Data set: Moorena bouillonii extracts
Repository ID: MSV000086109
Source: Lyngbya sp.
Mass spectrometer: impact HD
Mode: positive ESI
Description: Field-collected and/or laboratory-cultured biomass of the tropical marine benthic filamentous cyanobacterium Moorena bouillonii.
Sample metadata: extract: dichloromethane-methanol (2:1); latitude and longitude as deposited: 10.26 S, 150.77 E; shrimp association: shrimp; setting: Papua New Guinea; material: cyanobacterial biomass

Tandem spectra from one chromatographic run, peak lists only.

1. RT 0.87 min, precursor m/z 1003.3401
STRONG, > 50 % at m/z 1003.3395.
MEDIUM, 10–50 % at m/z 967.3658,968.3641,969.3621,538.2165,907.3409,452.1241.
WEAK, ≤ 10 % at m/z 478.1957,943.3184,909.3430,908.3469,945.3167,970.3597,114.1001,454.1197,539.2182,581.1124,409.2230.

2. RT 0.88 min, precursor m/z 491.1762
STRONG, > 50 % at m/z 214.0360,100.0827,196.0239.
MEDIUM, 10–50 % at m/z 224.0574,242.0693,170.0060,178.0120,215.0391.
WEAK, ≤ 10 % at m/z 197.0273,456.1180,188.0182,171.9852,189.9975,216.0335,101.0867,225.0600,150.0142.

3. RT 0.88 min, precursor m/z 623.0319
STRONG, > 50 % at m/z 623.0312,540.0035.
MEDIUM, 10–50 % at m/z 477.9846,558.0155,475.9884,393.9637,455.9832,413.9714,415.9663.
WEAK, ≤ 10 % at m/z 331.9447,541.0073,351.9500,289.9311,457.9799.

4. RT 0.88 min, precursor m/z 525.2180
STRONG, > 50 % at m/z 184.0229,196.1508.
MEDIUM, 10–50 % at m/z 255.0654,223.1637,97.0712,166.0102,201.0508,185.0269.
WEAK, ≤ 10 % at m/z 525.2166,264.0665,477.2479,224.1489,197.1548,256.0684,324.1633,211.0361,193.0243,434.2049.

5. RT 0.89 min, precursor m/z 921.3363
STRONG, > 50 % at m/z 100.0826.
MEDIUM, 10–50 % at m/z 921.3343,224.0572,885.3593,242.0696,887.3605,886.3630.
WEAK, ≤ 10 % at m/z 196.0240,214.0355,456.2112,267.1922,644.2757,888.3570,456.1190,101.0861,547.2025,225.0621.

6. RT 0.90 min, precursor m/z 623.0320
STRONG, > 50 % at m/z 623.0317,540.0041.
MEDIUM, 10–50 % at m/z 477.9857,558.0151,475.9895,393.9630,455.9814,413.9705,331.9440,415.9661.
WEAK, ≤ 10 % at m/z 541.0073,351.9512,289.9312,457.9779,291.9261,373.9569,353.9467,269.9245.

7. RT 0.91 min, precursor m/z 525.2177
STRONG, > 50 % at m/z 184.0231,196.1509.
MEDIUM, 10–50 % at m/z 255.0649,223.1635,97.0709,166.0104,185.0270.
WEAK, ≤ 10 % at m/z 201.0507,224.1504,197.1548,525.2209,477.2495,264.0637,142.0977,307.1340,211.0366,256.0694,324.1626.

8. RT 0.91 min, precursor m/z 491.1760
STRONG, > 50 % at m/z 456.1170.
MEDIUM, 10–50 % at m/z 214.0361,196.0243,458.1143,100.0828,457.1202,224.0576.
WEAK, ≤ 10 % at m/z 242.0691,250.0362,170.0060.

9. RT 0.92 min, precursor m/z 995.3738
STRONG, > 50 % at m/z 114.1004.
MEDIUM, 10–50 % at m/z 995.3731,959.3933,224.0580.
WEAK, ≤ 10 % at m/z 961.3957,960.3998,115.1035,242.0697,144.0780.

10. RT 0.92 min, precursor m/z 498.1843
STRONG, > 50 % at m/z 114.1002,214.0359,196.0238.
MEDIUM, 10–50 % at m/z 224.0574,242.0692,458.1139,170.0062.
WEAK, ≤ 10 % at m/z 215.0391,178.0118,459.1162,115.1038,197.0271,188.0174,225.0613,100.0829,216.0345.

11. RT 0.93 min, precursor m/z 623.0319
STRONG, > 50 % at m/z 623.0312,540.0042.
MEDIUM, 10–50 % at m/z 477.9857,558.0155,475.9899,393.9641,455.9823,413.9713,415.9660,331.9432.
WEAK, ≤ 10 % at m/z 541.0065,351.9515,457.9785,289.9320,353.9461,333.9399,290.9152,395.9603.

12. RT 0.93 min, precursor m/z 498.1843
STRONG, > 50 % at m/z 214.0360,114.1005,196.0242.
MEDIUM, 10–50 % at m/z 224.0575,242.0693,170.0061,458.1163.
WEAK, ≤ 10 % at m/z 178.0126,215.0392,197.0267,115.1037,100.0830,459.1172,216.0336,188.0183,189.9980,107.0578,457.1207.

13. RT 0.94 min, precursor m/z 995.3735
STRONG, > 50 % at m/z 114.1004.
MEDIUM, 10–50 % at m/z 995.3732,959.3965,224.0571.
WEAK, ≤ 10 % at m/z 961.3884,960.3980,115.1041,100.0831,242.0694,144.0776,214.0368,962.3980.

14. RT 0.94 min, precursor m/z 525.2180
STRONG, > 50 % at m/z 184.0229,196.1509,255.0660.
MEDIUM, 10–50 % at m/z 223.1635,97.0713,166.0106,185.0271,201.0507.
WEAK, ≤ 10 % at m/z 477.2460,525.2186,224.1484,197.1539,324.1631,307.1378,186.0197,256.0674,211.0350,507.2083.

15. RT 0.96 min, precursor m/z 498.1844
STRONG, > 50 % at m/z 114.1004,214.0357,196.0241.
MEDIUM, 10–50 % at m/z 224.0575,242.0696,458.1142,170.0061,100.0828,459.1188,178.0122.
WEAK, ≤ 10 % at m/z 215.0393,115.1037,197.0268,457.1204,188.0182,460.1143,216.0339,171.9859.

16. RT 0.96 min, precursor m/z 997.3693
STRONG, > 50 % at m/z 114.1002.
MEDIUM, 10–50 % at m/z 995.3729,997.3702,959.3976,224.0579,100.0830,144.0784,961.3933.
WEAK, ≤ 10 % at m/z 960.4014,242.0699,115.1036,962.3965.

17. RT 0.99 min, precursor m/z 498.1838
STRONG, > 50 % at m/z 214.0360,114.1003,196.0238.
MEDIUM, 10–50 % at m/z 224.0575,242.0695,458.1137,100.0826,459.1175,170.0055,178.0114,215.0405.
WEAK, ≤ 10 % at m/z 457.1230,188.0181,115.1038,197.0267,107.0577,225.0586,171.9856.

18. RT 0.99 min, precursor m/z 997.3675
STRONG, > 50 % at m/z 114.1002.
MEDIUM, 10–50 % at m/z 997.3705,995.3727,100.0830,959.3945,144.0780,224.0589,242.0687,961.3860,960.4000.
WEAK, ≤ 10 % at m/z 115.1037,962.3877,214.0359.

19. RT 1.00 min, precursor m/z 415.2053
STRONG, > 50 % at m/z 119.0589.
MEDIUM, 10–50 % at m/z 135.0555,120.0625.
WEAK, ≤ 10 % at m/z 107.0573.

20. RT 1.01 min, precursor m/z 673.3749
STRONG, > 50 % at m/z 207.0813,177.0680,283.1389.
MEDIUM, 10–50 % at m/z 210.1310,224.1471,208.0815,608.3860,284.1401.
WEAK, ≤ 10 % at m/z 224.0563,214.0350,196.0238,359.1971,626.3947,178.0690,253.1256,189.9986,609.3914.

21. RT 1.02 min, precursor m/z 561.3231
STRONG, > 50 % at m/z 561.3219.
MEDIUM, 10–50 % at m/z 387.1917.
WEAK, ≤ 10 % at m/z 329.1475,255.1432,313.1870,445.2370,423.1112,388.1926,401.2426,197.0954,330.1494,308.0556,424.1177,446.2406,256.1428,389.1929,314.1890,215.1096.

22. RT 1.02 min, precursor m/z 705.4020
STRONG, > 50 % at m/z 207.0809,283.1382.
MEDIUM, 10–50 % at m/z 177.0678,208.0839.
WEAK, ≤ 10 % at m/z 284.1421,359.1940,253.1258.

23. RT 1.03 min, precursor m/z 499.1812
STRONG, > 50 % at m/z 214.0362,114.1002,196.0242.
MEDIUM, 10–50 % at m/z 224.0568,100.0827,242.0680,170.0077,215.0384.
WEAK, ≤ 10 % at m/z 333.1710,458.1136,497.2891,171.9856,188.0171,216.0329,107.0577,197.0269,210.0484,225.0598.

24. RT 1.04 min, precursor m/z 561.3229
STRONG, > 50 % at m/z 561.3234.
MEDIUM, 10–50 % at m/z 387.1924,329.1474,255.1422.
WEAK, ≤ 10 % at m/z 445.2340,313.1854,423.1119,197.0960,388.1938,401.2428,308.0560,273.1543,271.1020,314.1887,469.1481,446.2343,402.2507,330.1562.

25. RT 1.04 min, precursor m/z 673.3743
STRONG, > 50 % at m/z 207.0808,260.1144,283.1385.
MEDIUM, 10–50 % at m/z 177.0678,210.1320,608.3873,208.0849,274.1296.
WEAK, ≤ 10 % at m/z 224.0558,226.0849,670.3823,242.0683,261.1186,284.1392,339.1761,626.3873,609.3867,395.1938.

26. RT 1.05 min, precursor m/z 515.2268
STRONG, > 50 % at m/z 515.2258,293.0443.
MEDIUM, 10–50 % at m/z 100.0824,214.1638,454.2879,471.2366,242.1606,357.2173,473.2489,294.0473,142.0990.
WEAK, ≤ 10 % at m/z 156.1166,200.1474,292.0603,212.0331,215.1663,474.2556,299.1703.

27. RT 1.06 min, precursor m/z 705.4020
STRONG, > 50 % at m/z 207.0812,283.1393.
MEDIUM, 10–50 % at m/z 177.0677,284.1409,208.0837.
WEAK, ≤ 10 % at m/z 359.1962.

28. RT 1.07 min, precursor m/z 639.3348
STRONG, > 50 % at m/z 577.3333,395.1978.
MEDIUM, 10–50 % at m/z 578.3359,595.3459,639.3357,464.2694,183.0434,213.0560,396.2006,413.2081.
WEAK, ≤ 10 % at m/z 596.3469,463.2610,482.2789,579.3423,636.3813,385.2256,365.1862,141.0286.

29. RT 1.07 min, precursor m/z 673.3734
STRONG, > 50 % at m/z 260.1141,207.0816.
MEDIUM, 10–50 % at m/z 283.1382,177.0681,210.1301,274.1320,608.3815,261.1158,673.3695.
WEAK, ≤ 10 % at m/z 150.0692,224.1487,224.0584,226.0841,208.0841,413.2140,214.0387,670.3813,339.1742.

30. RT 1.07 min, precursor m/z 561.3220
STRONG, > 50 % at m/z 561.3225.
MEDIUM, 10–50 % at m/z 387.1934,329.1483.
WEAK, ≤ 10 % at m/z 255.1422,313.1875,445.2360,423.1121,559.3176,388.1916,401.2467,424.1107,197.0963,330.1561,215.1089,446.2400,343.1908,437.1236,119.0579.

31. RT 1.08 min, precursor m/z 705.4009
STRONG, > 50 % at m/z 207.0817,283.1393,177.0679.
MEDIUM, 10–50 % at m/z 208.0841,284.1407.
WEAK, ≤ 10 % at m/z 359.1934,178.0702.

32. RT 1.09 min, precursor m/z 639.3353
STRONG, > 50 % at m/z 577.3334,395.1976.
MEDIUM, 10–50 % at m/z 578.3368,595.3442,639.3357,396.2007,213.0559,183.0428,464.2698,413.2081,596.3483.
WEAK, ≤ 10 % at m/z 463.2602,579.3413,465.2717,496.2609,214.0632,365.1851,559.3226.

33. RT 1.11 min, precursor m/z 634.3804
STRONG, > 50 % at m/z 577.3329,225.0958,395.1971.
MEDIUM, 10–50 % at m/z 207.0839,595.3440,181.1023,163.0898,464.2694,389.2259,413.2094,226.0994,165.0691,183.0427.
WEAK, ≤ 10 % at m/z 213.0554,463.2626,255.0698,496.2630,145.0786.

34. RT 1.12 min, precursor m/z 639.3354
STRONG, > 50 % at m/z 577.3336,395.1973.
MEDIUM, 10–50 % at m/z 578.3370,595.3448,639.3346,213.0563,396.2012,183.0432,464.2698,413.2076.
WEAK, ≤ 10 % at m/z 463.2637,596.3486,579.3409,496.2652,465.2763,365.1852,482.2789,435.2308.

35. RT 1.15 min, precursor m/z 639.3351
STRONG, > 50 % at m/z 577.3334,395.1972.
MEDIUM, 10–50 % at m/z 578.3366,595.3455,639.3354,213.0560,464.2691,183.0426,396.2007,413.2082,596.3488.
WEAK, ≤ 10 % at m/z 463.2636,365.1858,579.3419,496.2591,465.2759,482.2782,385.2308.

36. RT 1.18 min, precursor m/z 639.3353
STRONG, > 50 % at m/z 577.3326,395.1977.
MEDIUM, 10–50 % at m/z 578.3376,639.3350,595.3447,213.0561,396.2005,464.2704,183.0430,413.2093,596.3492.
WEAK, ≤ 10 % at m/z 463.2622,579.3412,465.2758,365.1837,636.4116,333.0800,482.2835.

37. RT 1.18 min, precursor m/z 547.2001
STRONG, > 50 % at m/z 547.2002.
MEDIUM, 10–50 % at m/z 325.0185.
WEAK, ≤ 10 % at m/z 515.2265,529.1895,471.2350,485.1981,223.0337,319.1353,326.0214,503.2103,292.0618,406.0793,516.2348,245.1472,348.1630,293.1535,327.0171,281.0266.

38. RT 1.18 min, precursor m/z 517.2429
STRONG, > 50 % at m/z 517.2420.
MEDIUM, 10–50 % at m/z 473.2515,293.0445,474.2556.
WEAK, ≤ 10 % at m/z 515.2281,100.0820,415.2638,214.1625,242.1612,289.1774,294.0482,514.3135,475.2516,142.0984,388.2504,515.3139,245.1436,218.1357.

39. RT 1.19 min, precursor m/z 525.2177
STRONG, > 50 % at m/z 184.0229,489.1948.
MEDIUM, 10–50 % at m/z 196.1511,252.0656,366.0855,183.0381,490.1967,166.0094,270.0773,507.2025,97.0717,383.1142.
WEAK, ≤ 10 % at m/z 465.2479,185.0268,491.1989,197.1549,228.0639,237.0906.

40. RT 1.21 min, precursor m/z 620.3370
STRONG, > 50 % at m/z 540.0042.
MEDIUM, 10–50 % at m/z 477.9849,558.0148,475.9901,393.9640,455.9821,415.9663,413.9705,541.0061,331.9438.
WEAK, ≤ 10 % at m/z 351.9512,289.9317,457.9792,269.9232,478.9854,333.9387,353.9469.

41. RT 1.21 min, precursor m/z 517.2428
STRONG, > 50 % at m/z 517.2423,473.2505.
MEDIUM, 10–50 % at m/z 293.0447,474.2552,515.2271.
WEAK, ≤ 10 % at m/z 294.0486,415.2590,475.2495,388.2546,289.1776,416.2632,515.3124,245.1488,400.2516,100.0822,218.1354,105.0423,250.0881.

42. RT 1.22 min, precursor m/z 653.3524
STRONG, > 50 % at m/z 224.0575,196.0241,577.3325,189.9980,242.0695.
MEDIUM, 10–50 % at m/z 395.1977,578.3368,653.3521,214.0371,396.2040,225.0581,464.2727,213.0565.
WEAK, ≤ 10 % at m/z 197.0262,178.0118,183.0438,496.2614,579.3358.

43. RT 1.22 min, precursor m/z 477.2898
STRONG, > 50 % at m/z 364.2014.
MEDIUM, 10–50 % at m/z 477.2883,365.2060.
WEAK, ≤ 10 % at m/z 350.1820,475.2693.

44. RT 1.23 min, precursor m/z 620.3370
STRONG, > 50 % at m/z 540.0040.
MEDIUM, 10–50 % at m/z 477.9849,558.0155,475.9906,393.9638,455.9825,413.9709,415.9666,541.0085,331.9434.
WEAK, ≤ 10 % at m/z 351.9517,457.9778,289.9311,353.9483,395.9607,287.9359,290.9161,125.9655.

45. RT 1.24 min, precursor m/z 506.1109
STRONG, > 50 % at m/z 470.1334.
MEDIUM, 10–50 % at m/z 472.1306,471.1367,264.0535.
WEAK, ≤ 10 % at m/z 473.1349,236.0191,265.0601.

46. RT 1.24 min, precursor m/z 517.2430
STRONG, > 50 % at m/z 517.2433,293.0452,473.2513.
MEDIUM, 10–50 % at m/z 515.2255,474.2547.
WEAK, ≤ 10 % at m/z 294.0489,415.2608,289.1770,515.2790,218.1350,388.2519,295.0409,400.2505,455.2341.

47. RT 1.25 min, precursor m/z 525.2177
STRONG, > 50 % at m/z 184.0229,196.1510,489.1960.
MEDIUM, 10–50 % at m/z 252.0650,366.0854,166.0109,183.0385,490.1981,507.2077,97.0710,270.0775,185.0280,326.1799,375.0866.
WEAK, ≤ 10 % at m/z 383.1117,312.0369,465.2511,523.2916.

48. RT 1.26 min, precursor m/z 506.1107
STRONG, > 50 % at m/z 470.1333.
MEDIUM, 10–50 % at m/z 472.1306,471.1362,264.0526.
WEAK, ≤ 10 % at m/z 265.0597,236.0195,434.1561,266.0330.

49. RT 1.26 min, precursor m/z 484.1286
STRONG, > 50 % at m/z 214.0363,196.0240.
MEDIUM, 10–50 % at m/z 224.0577,242.0696,178.0123,215.0397.
WEAK, ≤ 10 % at m/z 170.0062,197.0275,188.0178,159.9843.

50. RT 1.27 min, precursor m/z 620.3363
STRONG, > 50 % at m/z 540.0037.
MEDIUM, 10–50 % at m/z 477.9854,558.0157,475.9893,393.9644,455.9828,415.9655,413.9698,331.9444,541.0062.
WEAK, ≤ 10 % at m/z 351.9516,289.9319,457.9793,373.9571,125.9655,478.9866,352.9358,291.9268.

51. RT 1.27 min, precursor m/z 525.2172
STRONG, > 50 % at m/z 184.0241,489.1954.
MEDIUM, 10–50 % at m/z 252.0649,97.0713,196.1508,366.0833,183.0400,507.2002,270.0771,166.0111,383.1097,465.2422,367.0851,466.2509,185.0270,491.1983,212.0694,523.2394.

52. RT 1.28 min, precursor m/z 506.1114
STRONG, > 50 % at m/z 470.1331.
MEDIUM, 10–50 % at m/z 472.1306,471.1372,264.0529.
WEAK, ≤ 10 % at m/z 236.0196,265.0596,434.1553,266.0329,473.1349.

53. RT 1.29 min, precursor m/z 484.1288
STRONG, > 50 % at m/z 214.0359,196.0240.
MEDIUM, 10–50 % at m/z 224.0571,242.0692,178.0116.
WEAK, ≤ 10 % at m/z 215.0385,197.0268,170.0058,188.0186,225.0606,216.0331.

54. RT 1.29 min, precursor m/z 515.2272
STRONG, > 50 % at m/z 293.0446.
MEDIUM, 10–50 % at m/z 515.2269,294.0481.
WEAK, ≤ 10 % at m/z 295.0433,245.1463.

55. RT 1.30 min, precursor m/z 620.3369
STRONG, > 50 % at m/z 540.0037.
MEDIUM, 10–50 % at m/z 477.9851,558.0139,475.9896,393.9633,455.9827,415.9662,413.9708,541.0051,331.9438.
WEAK, ≤ 10 % at m/z 351.9504,457.9772,289.9309,290.9156,559.0191,353.9482.

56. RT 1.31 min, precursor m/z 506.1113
STRONG, > 50 % at m/z 470.1337.
MEDIUM, 10–50 % at m/z 472.1305,471.1371.
WEAK, ≤ 10 % at m/z 264.0532,266.0331,265.0603,434.1536,473.1333,236.0193.

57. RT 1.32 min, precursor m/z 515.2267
STRONG, > 50 % at m/z 293.0451.
MEDIUM, 10–50 % at m/z 515.2277,294.0474.
WEAK, ≤ 10 % at m/z 295.0421,245.1470.

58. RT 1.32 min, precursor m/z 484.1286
STRONG, > 50 % at m/z 214.0357,196.0243.
MEDIUM, 10–50 % at m/z 242.0693,224.0572,178.0119,215.0386.
WEAK, ≤ 10 % at m/z 197.0276,170.0062,188.0170.

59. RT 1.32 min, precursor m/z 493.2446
STRONG, > 50 % at m/z 196.0233,100.0830,223.1642.
MEDIUM, 10–50 % at m/z 224.0575,271.0619,214.0356,184.0229,178.0114,196.1508,97.0717,253.0492,242.0684,139.0989,197.0274,201.0501.
WEAK, ≤ 10 % at m/z 224.1667,166.0111,272.0629.

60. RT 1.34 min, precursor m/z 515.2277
STRONG, > 50 % at m/z 293.0448.
MEDIUM, 10–50 % at m/z 515.2275,294.0478.
WEAK, ≤ 10 % at m/z 295.0435.

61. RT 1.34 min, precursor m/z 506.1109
STRONG, > 50 % at m/z 470.1338.
MEDIUM, 10–50 % at m/z 472.1310,471.1366.
WEAK, ≤ 10 % at m/z 264.0526,265.0591,473.1327,434.1547,266.0314.

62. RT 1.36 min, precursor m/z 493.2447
STRONG, > 50 % at m/z 196.0243,223.1639,100.0829.
MEDIUM, 10–50 % at m/z 271.0603,214.0359,224.0565,184.0233,178.0110,177.0687,150.0133,139.0984,196.1510,97.0709,197.0257,224.1655.
WEAK, ≤ 10 % at m/z 242.0685,253.0486,198.0187.

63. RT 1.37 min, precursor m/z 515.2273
STRONG, > 50 % at m/z 293.0446.
MEDIUM, 10–50 % at m/z 515.2255,294.0478.
WEAK, ≤ 10 % at m/z 295.0427.

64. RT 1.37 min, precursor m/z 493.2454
STRONG, > 50 % at m/z 196.0235,223.1641,100.0827.
MEDIUM, 10–50 % at m/z 214.0365,224.0585,271.0610,184.0231,178.0116,250.0385,177.0684,139.0988,97.0711,196.1514,207.0804,150.0135,210.0512,242.0690.
WEAK, ≤ 10 % at m/z 224.1661.

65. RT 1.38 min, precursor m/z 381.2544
STRONG, > 50 % at m/z 381.2527.
WEAK, ≤ 10 % at m/z 105.0394,135.0581,329.1867,311.1763,379.2365,307.1324,312.1836,331.2051,107.0573,293.1714,143.0456,211.0899,227.1644,235.1160.

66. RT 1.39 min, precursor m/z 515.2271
STRONG, > 50 % at m/z 293.0446.
MEDIUM, 10–50 % at m/z 515.2267,294.0471.
WEAK, ≤ 10 % at m/z 295.0424,245.1463.

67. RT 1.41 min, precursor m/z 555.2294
STRONG, > 50 % at m/z 184.0225.
MEDIUM, 10–50 % at m/z 196.1518,307.1371,166.0107,475.2333,296.0560,292.1910,185.0269,240.0698,275.1620,198.0390,496.3039,167.0969.
WEAK, ≤ 10 % at m/z 324.1649,170.0036,255.0685,186.0196,142.0986.

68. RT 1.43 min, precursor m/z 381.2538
STRONG, > 50 % at m/z 381.2539.
MEDIUM, 10–50 % at m/z 307.1233.
WEAK, ≤ 10 % at m/z 135.0553,171.0949,115.9324,95.0175,107.0566,109.0342,119.0576,325.1344,159.0929,313.1541,133.9458,157.0774,155.0662,95.0563.

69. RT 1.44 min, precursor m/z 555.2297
STRONG, > 50 % at m/z 184.0223.
MEDIUM, 10–50 % at m/z 196.1506,496.2973,296.0600,166.0104,198.0398,307.1341,475.2336,497.3129,308.1607,552.3905,185.0265,277.1433,152.0481,206.1361.
WEAK, ≤ 10 % at m/z 280.0617,523.2006,324.1599.

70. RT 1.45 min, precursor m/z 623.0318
STRONG, > 50 % at m/z 623.0317,540.0043.
MEDIUM, 10–50 % at m/z 477.9860,558.0147,475.9906,393.9640,455.9835,415.9668,413.9704,331.9454,511.2214,467.2300.
WEAK, ≤ 10 % at m/z 541.0073,351.9511,289.9308,457.9790,353.9464,125.9652.

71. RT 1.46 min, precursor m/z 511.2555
STRONG, > 50 % at m/z 210.0521.
MEDIUM, 10–50 % at m/z 266.0818,97.0350,211.0556,171.0003,200.1477.
WEAK, ≤ 10 % at m/z 211.1145,293.0434,380.1566,334.1507,452.2742,278.1165,465.2509,212.0498,135.0298.

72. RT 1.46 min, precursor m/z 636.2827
STRONG, > 50 % at m/z 636.2828.
MEDIUM, 10–50 % at m/z 634.4442.
WEAK, ≤ 10 % at m/z 100.0826,362.1434,142.0977,120.9592,205.0455,118.9619,426.0891,575.3160,360.1479,334.1442,207.0399,363.1492,424.0928,332.1520,376.1237,262.1646.

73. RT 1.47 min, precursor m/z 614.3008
STRONG, > 50 % at m/z 216.0848.
MEDIUM, 10–50 % at m/z 217.0886,244.1182,212.0683.
WEAK, ≤ 10 % at m/z 234.0984,206.0993,399.2000,325.1584,111.0519,268.0945,134.0696,326.1853,84.9970.

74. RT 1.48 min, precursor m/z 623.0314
STRONG, > 50 % at m/z 623.0317,540.0042.
MEDIUM, 10–50 % at m/z 477.9853,558.0155,467.2295,511.2213,475.9893,393.9638,455.9832,413.9717,415.9658,331.9436,541.0067.
WEAK, ≤ 10 % at m/z 351.9507,512.2236,457.9780,289.9318,468.2336.
